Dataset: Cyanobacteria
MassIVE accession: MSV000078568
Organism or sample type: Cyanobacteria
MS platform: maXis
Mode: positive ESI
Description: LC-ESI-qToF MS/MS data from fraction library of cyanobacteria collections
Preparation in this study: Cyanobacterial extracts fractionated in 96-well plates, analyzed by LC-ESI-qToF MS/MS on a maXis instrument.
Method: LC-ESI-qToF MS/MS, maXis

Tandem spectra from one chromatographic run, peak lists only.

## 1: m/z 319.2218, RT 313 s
139.045 2
144.852 2
147.078 2
165.088 2
194.914 2
194.992 2
199.135 2
203.146 2
211.995 3
219.131 2
225.834 3
229.118 3
231.901 2
242.283 3
255.889 2
262.192 2
277.102 3
277.212 2
278.097 2
279.846 2
297.362 2
301.213 30
302.216 6
303.222 4
304.276 2
317.210 2
319.224 100

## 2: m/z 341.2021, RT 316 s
70.061 5
93.067 5
122.059 7
135.081 6
184.966 7
197.031 7
205.168 6
211.120 6
214.911 7
241.127 7
242.125 6
275.144 6
278.040 6
282.288 7
296.158 5
297.169 7
302.986 5
311.185 5
316.067 5
316.251 6
323.197 11
325.169 5
339.180 5
341.207 100

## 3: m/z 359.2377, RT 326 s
106.069 6
158.958 7
178.085 5
193.145 7
220.928 6
226.946 6
233.115 5
247.165 5
249.153 6
263.132 6
279.207 6
283.993 6
288.922 6
292.886 5
292.978 7
293.077 6
293.250 6
294.872 6
295.905 7
296.891 5
299.969 7
304.244 5
307.908 8
308.963 6
310.950 5
311.877 5
317.353 6
318.890 7
319.363 7
321.897 6
324.197 7
336.959 6
345.892 5
348.028 8
355.182 7
359.239 100

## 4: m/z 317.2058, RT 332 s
134.950 4
148.121 4
162.971 4
192.933 4
206.185 4
243.289 5
259.129 4
268.849 5
274.175 5
275.020 6
277.899 5
277.988 6
281.196 4
287.871 5
293.940 5
301.209 9
302.216 4
308.206 5
315.149 4
315.200 5
315.229 14
317.209 100

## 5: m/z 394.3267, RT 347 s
89.119 7
118.060 6
145.096 7
189.082 7
221.169 8
241.064 7
300.076 8
317.209 100
318.213 34
319.212 8
323.170 7
325.097 8
327.200 7
328.963 7
332.031 7
333.175 18
336.160 7
339.188 6
348.138 9
351.181 13
352.192 8
356.884 7
359.883 7
366.673 10
370.186 5
392.333 7
394.324 51

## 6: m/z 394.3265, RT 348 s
151.120 7
158.196 8
185.134 8
259.052 7
274.841 7
280.266 7
291.138 7
310.933 6
311.140 7
315.944 7
317.207 100
317.828 8
318.218 32
319.213 7
332.891 6
333.142 9
333.181 10
334.182 6
335.227 6
338.419 7
349.017 7
351.180 11
352.143 6
354.152 7
354.208 7
364.022 7
369.165 13
372.908 6
382.874 6
392.308 7
394.328 66

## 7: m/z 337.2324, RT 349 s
103.077 5
123.064 5
128.066 4
179.141 4
180.144 5
182.188 4
197.118 5
198.153 5
227.101 5
258.926 4
265.222 4
267.106 4
270.145 3
271.807 4
276.894 4
277.099 4
277.212 5
281.920 5
282.054 5
286.107 4
288.133 4
293.189 4
294.691 4
296.236 4
299.921 4
301.201 4
315.176 5
317.211 3
318.233 4
335.207 5
337.234 100

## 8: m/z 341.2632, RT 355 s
98.119 8
100.076 7
111.081 7
135.049 6
181.014 6
191.960 6
206.905 8
220.051 6
230.890 6
242.928 6
243.099 7
248.855 7
262.848 8
263.126 6
272.937 6
293.125 6
298.939 8
322.697 7
322.937 7
325.216 6
339.130 7
339.187 29
339.251 7
339.280 5
339.665 7
341.267 100

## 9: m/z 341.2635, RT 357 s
82.075 5
125.092 6
133.980 7
148.977 6
163.074 7
202.039 7
219.098 6
222.031 6
226.912 5
231.068 5
242.919 5
247.081 7
262.052 14
265.015 6
290.195 6
292.903 7
293.923 5
293.967 8
297.187 5
297.891 7
301.142 6
303.932 7
307.175 5
309.387 8
312.880 5
318.393 6
319.036 6
319.327 6
319.765 5
323.223 7
327.201 6
339.002 6
339.115 6
339.190 46
339.233 10
341.266 100

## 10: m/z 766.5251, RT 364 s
158.963 54
247.209 63
301.141 52
317.112 54
335.117 54
409.210 57
442.292 63
463.246 52
484.798 75
492.877 60
510.872 61
560.768 61
560.853 55
604.120 58
627.790 63
649.711 91
656.675 60
673.448 61
675.164 61
677.789 64
692.727 46
707.280 52
727.953 45
766.523 100

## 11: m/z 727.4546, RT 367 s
49.935 2
186.096 2
188.122 2
199.096 2
219.827 2
240.092 2
250.909 2
269.110 2
287.155 2
301.133 2
342.775 2
421.946 2
452.344 2
490.543 2
490.746 2
490.948 2
574.710 2
610.910 2
611.205 2
622.798 2
627.346 2
636.352 2
638.683 2
647.729 2
647.901 2
658.775 2
658.885 2
666.268 2
670.353 2
676.789 2
681.873 2
711.962 2
723.544 2
724.893 2
725.456 2
727.459 100

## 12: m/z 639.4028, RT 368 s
174.024 3
189.040 3
226.954 3
230.110 3
260.122 2
271.882 3
273.134 3
288.157 2
309.191 2
321.015 3
353.092 3
363.253 3
364.249 5
370.946 3
376.892 2
413.246 2
459.470 3
462.278 2
480.831 2
513.262 3
517.819 3
529.538 3
530.780 3
533.755 3
544.797 3
547.215 2
553.306 3
554.303 2
561.734 3
577.734 3
578.222 3
586.898 3
595.818 2
631.845 2
634.404 3
639.409 100

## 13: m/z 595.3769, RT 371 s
89.096 3
127.041 3
135.059 3
155.070 3
199.110 3
226.951 2
289.866 2
301.139 3
302.145 3
317.195 3
319.222 5
320.146 2
331.176 2
379.245 2
437.200 2
459.953 2
468.349 3
478.277 3
490.816 2
496.046 3
507.195 2
509.264 2
510.265 2
531.110 2
536.546 2
541.254 2
553.828 3
563.354 3
571.846 3
572.289 2
592.432 2
592.931 2
593.246 4
593.329 2
593.377 2
595.381 100

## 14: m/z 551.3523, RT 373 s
96.058 5
127.039 7
141.056 5
142.067 6
156.074 5
172.068 8
215.086 5
226.951 5
230.935 7
255.113 6
273.183 5
318.208 5
335.153 6
352.830 6
364.272 5
441.451 5
456.493 6
465.245 13
470.112 8
473.748 8
475.838 5
480.829 4
498.851 5
512.786 6
549.340 5
551.353 100

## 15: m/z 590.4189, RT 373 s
156.080 38
221.133 33
226.951 36
234.941 41
247.202 37
252.099 35
263.126 36
291.228 27
306.868 37
361.265 31
374.847 31
389.193 42
430.885 35
469.771 30
489.494 33
492.890 36
503.793 47
531.701 40
545.261 40
557.360 42
566.115 34
573.391 56
574.411 38
590.420 100

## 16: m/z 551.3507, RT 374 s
147.083 3
155.067 2
170.088 3
171.023 2
171.062 3
186.085 3
203.036 2
243.110 2
262.116 2
273.118 2
288.921 2
326.941 3
341.200 2
349.232 2
373.896 2
374.304 3
396.119 3
396.800 2
398.869 3
403.185 2
429.696 2
436.846 3
454.811 2
465.242 4
469.279 2
470.323 2
480.805 3
486.869 3
502.138 3
506.164 2
515.019 2
519.015 3
528.773 3
549.320 2
549.364 2
551.355 100

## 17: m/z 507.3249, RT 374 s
127.041 7
139.082 7
155.080 9
200.094 7
212.044 7
243.116 6
292.920 8
301.149 8
335.259 9
337.073 7
367.237 8
381.181 6
392.838 8
407.963 9
409.460 10
412.195 7
413.141 7
422.213 7
422.805 10
424.849 11
435.383 7
442.866 12
466.550 8
471.001 7
507.330 100

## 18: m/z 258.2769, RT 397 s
128.948 5
134.058 6
136.064 6
139.136 5
145.072 8
162.021 5
162.968 5
163.143 7
167.058 5
180.987 5
190.980 7
198.919 5
206.020 6
209.945 6
214.920 6
215.087 6
216.926 6
217.100 7
218.930 6
219.086 7
224.096 7
234.945 5
236.053 5
236.944 10
250.938 5
252.943 4
256.094 5
256.257 11
256.301 6
258.277 100

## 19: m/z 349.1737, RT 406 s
119.085 5
121.102 6
131.063 6
151.032 7
151.097 19
165.127 8
175.004 5
175.112 5
180.944 5
204.132 5
218.168 7
221.121 6
226.190 5
232.966 6
242.944 5
247.206 5
250.214 5
257.155 7
266.975 5
287.242 6
291.909 5
291.950 7
306.934 6
309.198 5
309.387 5
309.663 8
315.267 9
316.277 5
333.275 17
334.282 8
334.320 5
336.299 7
337.219 5
347.226 7
347.269 9
349.179 100

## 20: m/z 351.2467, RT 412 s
97.049 13
103.089 15
115.120 14
136.117 12
151.096 27
162.919 14
163.140 13
168.171 13
172.128 12
181.123 16
197.023 12
211.103 13
216.923 11
223.132 11
237.919 12
252.260 15
255.724 12
258.933 12
260.909 12
265.251 12
288.938 13
291.087 11
292.906 12
300.196 12
305.266 13
308.222 11
324.889 13
324.917 13
326.203 14
332.297 18
333.282 32
336.879 14
349.090 14
349.178 100
349.280 13
351.250 75

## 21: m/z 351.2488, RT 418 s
111.039 10
114.135 10
128.102 12
128.921 12
151.096 29
163.151 13
195.128 14
197.107 10
200.827 12
226.181 11
230.814 15
237.159 10
252.230 16
255.072 11
256.964 10
266.914 12
266.963 11
270.316 13
276.228 9
293.251 9
299.074 9
300.909 9
303.187 11
304.251 10
307.182 10
308.915 11
320.923 10
327.016 11
329.899 13
331.301 12
333.288 16
334.309 12
349.035 11
349.180 50
349.286 16
351.250 100

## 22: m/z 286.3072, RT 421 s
59.074 8
156.164 5
181.962 5
198.229 6
206.070 5
220.935 8
222.944 7
233.127 5
242.894 7
243.023 5
261.025 6
267.242 6
268.258 6
270.332 6
284.291 8
284.330 21
286.307 100

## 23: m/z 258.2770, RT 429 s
125.866 7
133.106 6
135.120 6
147.093 9
147.117 6
179.965 7
196.175 7
200.057 6
200.973 7
214.095 9
215.034 6
215.078 6
216.054 7
225.095 8
232.935 10
234.923 6
234.946 11
239.060 9
243.058 9
256.265 6
258.278 100

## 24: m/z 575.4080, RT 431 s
177.115 5
222.948 5
231.214 5
239.121 5
261.119 5
263.113 5
277.139 5
288.921 6
297.240 6
307.180 6
308.925 5
317.201 6
319.182 5
322.240 6
323.198 5
323.961 5
354.129 6
378.327 5
416.876 5
419.892 6
421.959 5
425.999 6
429.304 5
455.279 5
484.843 5
487.814 5
492.789 6
495.289 5
506.550 6
515.996 6
529.847 5
542.844 7
548.511 6
568.819 5
573.342 5
575.410 100

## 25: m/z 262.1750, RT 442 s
124.972 5
135.054 5
141.002 7
153.806 5
172.965 5
180.952 5
181.958 6
198.970 5
204.889 5
219.936 5
234.918 5
249.128 6
254.955 6
259.282 5
260.155 5
262.179 100

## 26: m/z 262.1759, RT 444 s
95.118 4
96.863 4
130.999 5
135.046 4
153.944 4
179.962 5
182.043 4
198.955 4
202.033 4
204.926 4
207.934 4
220.045 4
221.971 4
229.959 4
230.185 4
236.166 4
236.953 6
237.941 4
238.943 5
242.048 5
242.134 5
243.145 4
246.009 4
254.989 6
255.953 4
260.172 4
260.284 4
262.177 100

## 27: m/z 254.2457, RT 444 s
125.099 5
125.130 4
135.111 5
142.875 4
147.110 4
165.895 3
169.921 3
182.108 4
191.123 4
193.134 5
203.904 6
206.104 6
210.933 6
213.915 4
215.025 4
225.092 4
227.065 4
228.022 4
234.929 4
238.097 3
254.246 100

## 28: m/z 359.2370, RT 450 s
106.975 9
127.144 6
158.959 6
180.973 6
197.115 6
220.933 6
226.133 6
226.960 8
262.945 6
280.895 5
288.880 5
288.913 7
296.158 6
300.883 5
306.070 5
310.750 5
311.340 6
315.844 6
315.943 6
316.927 6
321.879 6
336.879 5
349.239 5
350.874 6
356.917 6
357.191 5
357.295 5
359.240 100

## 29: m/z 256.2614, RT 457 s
91.005 2
102.092 2
111.079 2
115.858 2
116.946 2
117.086 2
119.986 2
123.110 2
149.135 2
167.138 2
172.175 2
174.857 2
178.987 2
195.136 3
197.023 2
198.937 2
199.149 1
203.950 2
206.033 2
213.922 2
214.136 1
214.917 1
215.025 1
216.950 2
219.172 1
223.757 2
231.939 3
232.034 2
234.931 1
235.030 2
235.149 2
237.205 2
240.153 2
240.975 2
254.245 6
256.263 100

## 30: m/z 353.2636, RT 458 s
100.078 12
112.025 11
112.120 9
142.163 16
158.964 7
174.145 10
177.131 8
180.150 11
193.154 8
195.176 9
206.205 7
210.189 19
213.909 8
220.941 16
223.174 8
240.919 9
251.190 9
273.928 7
277.109 9
279.157 8
291.131 8
295.207 8
295.279 8
296.933 8
300.915 9
306.175 7
313.303 8
314.883 8
325.173 8
331.302 13
333.309 14
335.297 11
351.192 8
351.251 12
351.285 8
353.264 100
